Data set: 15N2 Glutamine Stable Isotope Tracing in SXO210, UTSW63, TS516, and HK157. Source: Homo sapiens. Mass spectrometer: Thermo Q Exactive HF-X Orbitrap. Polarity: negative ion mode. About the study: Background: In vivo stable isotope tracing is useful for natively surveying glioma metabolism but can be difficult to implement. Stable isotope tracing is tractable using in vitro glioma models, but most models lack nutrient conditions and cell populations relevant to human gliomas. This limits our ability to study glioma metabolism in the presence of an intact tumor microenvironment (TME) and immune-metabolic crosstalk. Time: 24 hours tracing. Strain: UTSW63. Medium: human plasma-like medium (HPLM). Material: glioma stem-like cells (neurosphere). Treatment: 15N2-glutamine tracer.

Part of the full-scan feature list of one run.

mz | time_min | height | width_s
373.992 | 7.22 | 8.5e4 | 8
378.134 | 7.22 | 7.9e4 | 8
376.137 | 7.22 | 7.4e4 | 8
336.036 | 7.22 | 6.7e4 | 6
414.010 | 7.22 | 6.6e4 | 8
316.033 | 7.22 | 6.3e4 | 8
480.039 | 7.22 | 5.1e4 | 8
297.025 | 7.22 | 4.8e4 | 6
455.995 | 7.22 | 4.6e4 | 9
119.037 | 7.22 | 4.4e4 | 15
389.966 | 7.22 | 3.7e4 | 9
214.027 | 7.22 | 3.1e4 | 15
219.045 | 7.24 | 9.9e4 | 8
358.018 | 7.24 | 6.6e4 | 9
132.030 | 7.24 | 3.2e4 | 33
369.121 | 7.24 | 3.1e4 | 7
181.071 | 7.26 | 5.7e5 | 10
242.051 | 7.26 | 4.6e5 | 42
217.048 | 7.26 | 2.9e5 | 8
138.019 | 7.26 | 7.2e4 | 36
152.002 | 7.26 | 5.7e4 | 7
198.975 | 7.26 | 4.3e4 | 19
196.078 | 7.26 | 4.1e4 | 6
222.936 | 7.28 | 7.0e4 | 22
105.019 | 7.30 | 8.9e4 | 22
135.921 | 7.30 | 4.8e4 | 19
336.887 | 7.30 | 4.0e4 | 15
240.908 | 7.30 | 3.5e4 | 23
304.939 | 7.30 | 3.5e4 | 27
254.884 | 7.30 | 3.5e4 | 46
217.036 | 7.32 | 8.6e4 | 8
141.013 | 7.32 | 4.8e4 | 24
278.903 | 7.32 | 3.5e4 | 20
322.910 | 7.32 | 3.2e4 | 6
185.154 | 7.32 | 3.2e4 | 42
113.024 | 7.34 | 4.9e5 | 42
101.024 | 7.34 | 3.6e5 | 131
187.097 | 7.34 | 2.5e5 | 8
118.969 | 7.34 | 1.8e5 | 26
320.913 | 7.34 | 6.2e4 | 27
